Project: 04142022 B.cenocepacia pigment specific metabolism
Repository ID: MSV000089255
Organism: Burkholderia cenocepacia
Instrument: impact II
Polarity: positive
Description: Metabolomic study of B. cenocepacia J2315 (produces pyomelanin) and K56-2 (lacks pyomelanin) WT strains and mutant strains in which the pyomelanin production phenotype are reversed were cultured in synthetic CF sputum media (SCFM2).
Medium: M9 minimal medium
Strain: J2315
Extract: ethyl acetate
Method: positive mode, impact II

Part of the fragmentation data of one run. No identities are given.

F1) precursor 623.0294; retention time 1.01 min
125.9906 = 15
186.9620 = 8
267.9406 = 7
269.9361 = 13
287.9481 = 10
289.9436 = 20
290.9278 = 12
291.9376 = 12
329.9578 = 14
331.9525 = 24
351.9597 = 21
353.9570 = 10
393.9702 = 57
413.9775 = 24
415.9725 = 26
455.9854 = 32
475.9940 = 35
477.9890 = 41
540.0068 = 75
541.0084 = 10
558.0170 = 36
623.0321 = 100

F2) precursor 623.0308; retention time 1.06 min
125.9924 = 12
248.9815 = 8
269.9368 = 16
287.9477 = 12
289.9432 = 22
290.9278 = 15
311.9467 = 9
329.9565 = 11
331.9536 = 27
349.9659 = 9
351.9610 = 18
353.9564 = 13
371.9682 = 9
393.9716 = 47
395.9691 = 12
413.9769 = 23
415.9733 = 21
455.9882 = 28
457.9831 = 11
475.9937 = 32
477.9888 = 38
540.0054 = 84
541.0129 = 10
558.0176 = 23
623.0326 = 100

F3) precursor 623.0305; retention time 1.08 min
125.9911 = 10
186.9624 = 7
248.9794 = 7
269.9364 = 11
274.9302 = 7
287.9462 = 7
289.9427 = 17
290.9281 = 13
291.9391 = 8
292.9229 = 7
311.9482 = 10
329.9574 = 8
331.9528 = 21
349.9623 = 6
351.9622 = 15
353.9544 = 9
373.9653 = 9
393.9705 = 40
413.9763 = 22
415.9733 = 16
455.9864 = 34
457.9834 = 8
475.9937 = 28
477.9893 = 36
540.0065 = 63
541.0114 = 11
558.0155 = 29
623.0309 = 100

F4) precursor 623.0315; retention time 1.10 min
125.9920 = 15
186.9637 = 7
269.9388 = 12
274.9311 = 9
287.9489 = 7
289.9431 = 14
290.9269 = 10
291.9393 = 11
309.9514 = 7
311.9478 = 6
329.9572 = 7
331.9535 = 25
333.9500 = 10
351.9598 = 19
353.9553 = 7
373.9629 = 9
393.9717 = 41
395.9664 = 7
413.9784 = 26
415.9751 = 21
455.9886 = 21
457.9826 = 9
475.9936 = 32
477.9916 = 40
540.0065 = 81
541.0090 = 11
558.0161 = 26
623.0322 = 100

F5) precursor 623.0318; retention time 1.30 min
125.9920 = 9
186.9636 = 5
248.9824 = 6
267.9405 = 9
269.9376 = 11
274.9308 = 7
287.9490 = 8
289.9439 = 16
290.9285 = 9
291.9398 = 10
311.9478 = 9
329.9597 = 8
331.9550 = 25
333.9478 = 7
349.9647 = 7
351.9619 = 18
353.9545 = 9
373.9619 = 7
393.9714 = 38
413.9778 = 22
415.9730 = 18
455.9865 = 25
457.9834 = 9
475.9936 = 29
477.9896 = 39
540.0068 = 76
541.0080 = 13
558.0171 = 30
623.0309 = 100

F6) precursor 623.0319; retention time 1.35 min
125.9916 = 11
168.0031 = 5
186.9626 = 10
229.9212 = 6
269.9374 = 13
274.9337 = 8
287.9471 = 11
288.9306 = 6
289.9437 = 15
290.9275 = 14
291.9382 = 11
311.9481 = 6
329.9604 = 7
331.9538 = 27
333.9499 = 10
349.9630 = 7
351.9591 = 18
353.9541 = 8
373.9631 = 10
393.9707 = 39
395.9668 = 8
413.9770 = 18
415.9718 = 22
455.9878 = 27
457.9822 = 11
475.9940 = 32
477.9885 = 42
540.0069 = 77
541.0103 = 9
558.0179 = 27
623.0318 = 100

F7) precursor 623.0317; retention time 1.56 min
125.9918 = 13
269.9384 = 13
274.9328 = 7
287.9469 = 7
289.9436 = 15
290.9266 = 9
291.9406 = 10
292.9253 = 6
309.9516 = 6
311.9487 = 7
329.9567 = 11
331.9551 = 22
333.9480 = 12
351.9589 = 18
353.9570 = 9
373.9658 = 8
391.9734 = 6
393.9701 = 41
395.9637 = 8
413.9761 = 24
415.9720 = 16
416.9595 = 6
455.9883 = 27
475.9931 = 32
477.9898 = 38
540.0072 = 72
541.0074 = 13
558.0162 = 26
623.0316 = 100

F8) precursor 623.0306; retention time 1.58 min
125.9916 = 12
168.0015 = 5
186.9650 = 6
229.9223 = 6
267.9413 = 8
269.9366 = 11
287.9475 = 9
289.9428 = 15
290.9258 = 10
291.9381 = 12
292.9227 = 6
311.9462 = 5
329.9579 = 9
331.9544 = 26
333.9501 = 8
351.9605 = 17
352.9467 = 7
353.9572 = 8
373.9633 = 7
393.9704 = 37
413.9770 = 19
415.9710 = 17
455.9864 = 22
457.9827 = 6
475.9948 = 29
477.9905 = 35
540.0065 = 69
541.0104 = 8
558.0175 = 27
623.0316 = 100

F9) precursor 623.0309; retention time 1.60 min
125.9922 = 11
186.9618 = 9
267.9405 = 7
269.9372 = 12
274.9321 = 9
289.9427 = 14
290.9267 = 12
291.9388 = 8
311.9471 = 10
329.9595 = 8
331.9541 = 30
349.9663 = 7
351.9588 = 15
352.9462 = 9
353.9538 = 9
373.9610 = 8
393.9711 = 43
413.9759 = 25
415.9727 = 18
455.9868 = 29
457.9828 = 8
475.9943 = 30
477.9886 = 36
540.0060 = 83
541.0057 = 9
558.0157 = 24
623.0300 = 100

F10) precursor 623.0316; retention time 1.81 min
125.9917 = 12
204.9734 = 5
267.9417 = 7
269.9359 = 13
274.9328 = 7
287.9486 = 7
289.9433 = 12
290.9276 = 10
291.9395 = 8
309.9509 = 6
311.9481 = 8
329.9553 = 7
331.9527 = 23
333.9501 = 9
351.9592 = 16
352.9447 = 6
353.9557 = 10
373.9659 = 8
391.9738 = 6
393.9701 = 39
395.9667 = 9
413.9771 = 24
415.9727 = 18
455.9870 = 25
475.9905 = 25
477.9887 = 33
540.0050 = 69
541.0090 = 9
558.0153 = 22
623.0316 = 100

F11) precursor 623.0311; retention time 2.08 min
125.9915 = 14
168.0011 = 6
186.9628 = 6
267.9426 = 9
269.9371 = 12
274.9322 = 8
287.9467 = 7
289.9430 = 22
290.9289 = 9
291.9407 = 13
311.9475 = 8
329.9589 = 8
331.9538 = 30
333.9486 = 9
349.9645 = 6
351.9612 = 18
353.9533 = 8
373.9647 = 9
393.9698 = 40
395.9673 = 8
411.9837 = 6
413.9780 = 29
415.9736 = 20
455.9873 = 28
457.9845 = 8
475.9940 = 35
477.9902 = 40
540.0068 = 83
541.0092 = 13
558.0167 = 28
623.0325 = 100

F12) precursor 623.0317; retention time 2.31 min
125.9915 = 8
186.9642 = 7
248.9829 = 6
267.9405 = 6
269.9365 = 12
274.9325 = 8
287.9464 = 7
289.9435 = 15
290.9275 = 8
291.9387 = 10
292.9230 = 8
309.9506 = 7
311.9460 = 9
329.9575 = 10
331.9546 = 22
333.9487 = 7
351.9597 = 16
353.9554 = 8
371.9674 = 5
373.9650 = 7
391.9721 = 5
393.9712 = 39
395.9668 = 8
413.9777 = 18
415.9729 = 18
455.9877 = 29
457.9812 = 7
475.9944 = 33
477.9897 = 38
540.0065 = 69
541.0082 = 9
558.0175 = 22
623.0315 = 100

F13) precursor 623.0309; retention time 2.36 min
125.9914 = 12
186.9644 = 8
267.9419 = 6
269.9369 = 11
287.9474 = 9
289.9444 = 15
290.9283 = 12
291.9391 = 11
311.9460 = 6
329.9576 = 9
331.9539 = 24
333.9491 = 9
349.9643 = 8
351.9615 = 15
352.9460 = 7
353.9561 = 11
371.9654 = 6
373.9671 = 10
393.9704 = 40
395.9668 = 9
413.9771 = 24
415.9718 = 26
455.9872 = 30
457.9836 = 7
475.9944 = 29
477.9902 = 41
540.0062 = 75
541.0095 = 8
558.0166 = 32
623.0318 = 100

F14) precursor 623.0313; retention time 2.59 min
125.9914 = 11
245.9367 = 5
267.9426 = 6
269.9378 = 10
274.9325 = 8
287.9482 = 9
289.9430 = 15
290.9294 = 14
291.9380 = 13
309.9527 = 7
329.9586 = 9
331.9533 = 27
333.9492 = 8
351.9595 = 16
353.9562 = 8
373.9659 = 8
391.9745 = 8
393.9707 = 42
395.9658 = 8
413.9767 = 23
415.9720 = 18
455.9873 = 27
457.9832 = 7
475.9927 = 32
477.9888 = 35
540.0054 = 71
541.0074 = 9
558.0161 = 29
623.0320 = 100

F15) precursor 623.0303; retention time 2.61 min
125.9912 = 9
186.9600 = 5
229.9220 = 6
245.9364 = 6
269.9359 = 10
274.9320 = 9
287.9474 = 7
289.9434 = 17
290.9276 = 12
291.9391 = 11
311.9473 = 9
329.9584 = 9
331.9536 = 24
333.9521 = 9
351.9607 = 16
352.9419 = 6
353.9525 = 8
371.9691 = 5
373.9644 = 7
393.9719 = 41
395.9655 = 6
413.9768 = 30
415.9725 = 23
455.9856 = 27
457.9846 = 7
475.9940 = 29
477.9886 = 43
540.0054 = 75
558.0170 = 31
623.0312 = 100

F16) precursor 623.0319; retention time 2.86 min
125.9915 = 13
247.9328 = 9
269.9381 = 14
274.9331 = 7
287.9475 = 12
289.9428 = 16
290.9264 = 11
291.9377 = 9
329.9582 = 10
331.9550 = 21
333.9494 = 11
349.9648 = 6
351.9623 = 16
352.9448 = 7
373.9655 = 7
393.9702 = 38
395.9650 = 9
413.9772 = 25
415.9732 = 22
455.9887 = 30
475.9946 = 27
477.9906 = 43
540.0059 = 73
541.0093 = 10
558.0186 = 30
623.0313 = 100

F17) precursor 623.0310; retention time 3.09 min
125.9921 = 11
269.9364 = 13
287.9482 = 7
289.9445 = 14
290.9276 = 9
291.9416 = 9
309.9510 = 7
329.9573 = 6
331.9535 = 25
351.9594 = 12
353.9555 = 7
373.9628 = 6
393.9713 = 35
413.9778 = 20
415.9711 = 18
455.9858 = 25
457.9825 = 9
475.9932 = 24
477.9900 = 36
540.0062 = 71
541.0083 = 10
558.0173 = 23
623.0311 = 100

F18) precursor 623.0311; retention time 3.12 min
125.9923 = 14
267.9408 = 8
269.9367 = 11
274.9323 = 7
287.9481 = 8
289.9429 = 17
290.9279 = 10
291.9389 = 12
331.9541 = 24
349.9636 = 8
351.9610 = 19
373.9644 = 7
391.9730 = 7
393.9717 = 37
413.9777 = 22
415.9722 = 22
455.9866 = 27
457.9825 = 8
475.9946 = 29
477.9908 = 40
540.0065 = 75
541.0098 = 10
558.0195 = 28
623.0318 = 100

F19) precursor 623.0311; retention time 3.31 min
125.9921 = 12
186.9634 = 7
267.9405 = 9
269.9374 = 13
287.9473 = 10
289.9424 = 17
290.9293 = 12
291.9416 = 12
309.9520 = 9
329.9561 = 10
331.9530 = 28
333.9489 = 10
351.9604 = 17
393.9705 = 39
413.9777 = 30
415.9723 = 20
455.9875 = 24
475.9937 = 27
477.9896 = 50
540.0070 = 82
541.0101 = 13
558.0179 = 25
623.0303 = 100

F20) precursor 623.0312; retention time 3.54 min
125.9909 = 15
229.9195 = 8
269.9358 = 13
289.9435 = 19
329.9581 = 11
331.9553 = 23
351.9597 = 21
352.9440 = 9
353.9566 = 10
373.9638 = 8
393.9711 = 36
413.9793 = 21
415.9722 = 23
455.9864 = 28
475.9948 = 31
477.9897 = 40
540.0063 = 78
541.0102 = 9
558.0185 = 24
623.0307 = 100

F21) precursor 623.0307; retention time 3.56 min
125.9920 = 10
269.9351 = 11
287.9490 = 10
289.9437 = 15
290.9273 = 9
291.9377 = 10
329.9584 = 8
331.9541 = 28
351.9623 = 18
353.9548 = 10
393.9703 = 41
413.9763 = 26
415.9733 = 22
455.9885 = 25
475.9931 = 31
477.9899 = 49
540.0074 = 76
541.0101 = 10
558.0180 = 28
623.0311 = 100

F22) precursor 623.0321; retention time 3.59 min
125.9923 = 11
267.9419 = 11
269.9353 = 16
287.9473 = 10
289.9426 = 17
290.9286 = 15
291.9384 = 11
331.9550 = 24
333.9539 = 10
351.9608 = 22
353.9561 = 10
393.9722 = 45
413.9753 = 22
415.9732 = 24
455.9882 = 27
457.9807 = 10
475.9958 = 30
477.9908 = 45
540.0071 = 81
541.0059 = 13
558.0170 = 31
623.0321 = 100

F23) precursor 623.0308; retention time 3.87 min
125.9911 = 10
269.9386 = 9
287.9469 = 7
289.9445 = 16
290.9269 = 9
291.9392 = 8
329.9572 = 8
331.9549 = 22
351.9593 = 13
393.9709 = 36
413.9764 = 18
415.9730 = 17
455.9884 = 25
457.9845 = 12
475.9927 = 27
477.9904 = 38
540.0067 = 66
541.0078 = 10
558.0212 = 18
623.0321 = 100

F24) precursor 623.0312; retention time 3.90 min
125.9920 = 12
269.9377 = 15
289.9445 = 15
290.9278 = 12
331.9536 = 28
351.9603 = 23
373.9640 = 9
393.9714 = 43
413.9760 = 24
415.9711 = 20
455.9873 = 31
475.9943 = 36
477.9894 = 38
540.0065 = 83
558.0182 = 26
623.0313 = 100

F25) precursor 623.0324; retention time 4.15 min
125.9913 = 11
289.9435 = 16
290.9275 = 12
329.9569 = 9
331.9557 = 26
333.9484 = 9
351.9595 = 16
393.9695 = 35
413.9782 = 21
415.9735 = 15
455.9868 = 26
475.9943 = 30
477.9904 = 39
540.0060 = 80
541.0071 = 10
558.0164 = 27
623.0328 = 100

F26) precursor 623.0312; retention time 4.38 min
125.9918 = 12
267.9401 = 7
269.9365 = 11
274.9313 = 7
287.9478 = 7
289.9436 = 14
290.9273 = 9
291.9396 = 10
331.9537 = 21
333.9501 = 9
351.9592 = 19
393.9715 = 34
413.9764 = 25
415.9700 = 23
455.9880 = 30
475.9934 = 30
477.9880 = 39
540.0062 = 75
558.0157 = 27
623.0319 = 100

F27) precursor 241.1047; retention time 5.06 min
129.0699 = 4
132.0814 = 3
174.0917 = 26
241.1045 = 100

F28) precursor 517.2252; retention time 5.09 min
195.0616 = 5
213.0730 = 11
299.1100 = 100
300.1143 = 13

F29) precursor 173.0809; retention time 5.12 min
103.0545 = 14
130.0652 = 100

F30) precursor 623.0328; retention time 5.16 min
125.9916 = 11
287.9474 = 10
289.9433 = 14
290.9281 = 10
331.9546 = 24
351.9616 = 22
393.9707 = 35
413.9760 = 25
415.9739 = 24
455.9863 = 25
475.9948 = 30
477.9904 = 44
540.0062 = 75
558.0168 = 33
623.0317 = 100

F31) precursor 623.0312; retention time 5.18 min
125.9918 = 11
289.9435 = 15
290.9266 = 8
331.9552 = 20
333.9480 = 11
351.9616 = 15
373.9662 = 10
393.9712 = 32
395.9671 = 10
413.9770 = 20
415.9740 = 19
455.9870 = 21
475.9936 = 30
477.9910 = 31
540.0064 = 64
558.0173 = 28
623.0325 = 100

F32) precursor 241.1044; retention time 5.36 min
127.0363 = 3
129.0697 = 2
170.0734 = 2
172.0865 = 7
174.0916 = 13
198.0661 = 5
241.1045 = 100

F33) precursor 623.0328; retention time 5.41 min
125.9918 = 15
168.0019 = 10
267.9411 = 12
269.9375 = 14
289.9431 = 17
329.9589 = 12
331.9529 = 25
333.9503 = 12
351.9611 = 25
353.9572 = 13
393.9717 = 33
413.9768 = 23
415.9730 = 20
455.9875 = 26
475.9941 = 33
477.9905 = 39
540.0064 = 69
558.0154 = 26
623.0307 = 100

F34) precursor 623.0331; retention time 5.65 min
125.9935 = 12
269.9357 = 16
289.9441 = 17
331.9558 = 24
351.9594 = 19
393.9707 = 39
413.9765 = 27
415.9733 = 24
455.9862 = 31
457.9847 = 11
475.9931 = 31
477.9902 = 40
540.0067 = 70
558.0152 = 24
623.0324 = 100

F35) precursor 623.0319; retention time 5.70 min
125.9921 = 18
287.9476 = 11
289.9431 = 17
290.9286 = 13
291.9381 = 13
331.9530 = 24
351.9592 = 15
393.9716 = 35
413.9769 = 20
415.9730 = 13
455.9888 = 26
475.9943 = 35
477.9875 = 31
540.0082 = 80
558.0172 = 27
623.0323 = 100

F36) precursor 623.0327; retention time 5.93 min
168.0020 = 8
269.9373 = 12
289.9435 = 10
291.9397 = 8
331.9538 = 25
333.9496 = 10
351.9601 = 16
393.9701 = 37
413.9787 = 24
415.9722 = 23
455.9852 = 24
475.9932 = 30
477.9899 = 39
540.0065 = 65
558.0151 = 24
623.0308 = 100

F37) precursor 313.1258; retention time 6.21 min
92.0502 = 4
108.0446 = 6
156.0760 = 6
209.0792 = 12
213.0737 = 7
311.0801 = 6
313.1258 = 100

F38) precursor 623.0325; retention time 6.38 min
269.9359 = 20
289.9445 = 13
331.9543 = 23
351.9629 = 21
373.9617 = 12
393.9692 = 49
413.9786 = 23
415.9722 = 21
455.9884 = 31
475.9925 = 35
477.9904 = 48
540.0076 = 80
558.0175 = 34
623.0321 = 100

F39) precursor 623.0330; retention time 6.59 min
125.9921 = 9
186.9640 = 7
269.9391 = 9
274.9334 = 10
289.9446 = 12
290.9279 = 15
309.9524 = 8
329.9588 = 8
331.9543 = 22
351.9613 = 20
393.9718 = 36
413.9768 = 21
415.9714 = 14
455.9884 = 29
457.9840 = 11
475.9947 = 28
477.9903 = 37
540.0056 = 77
558.0173 = 28
623.0320 = 100

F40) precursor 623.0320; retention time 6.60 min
125.9910 = 14
269.9376 = 9
287.9474 = 10
289.9445 = 17
291.9394 = 11
331.9545 = 22
351.9608 = 14
353.9564 = 10
393.9719 = 36
413.9761 = 29
415.9697 = 21
455.9863 = 23
457.9831 = 9
475.9956 = 30
477.9893 = 41
540.0057 = 71
558.0147 = 21
623.0321 = 100
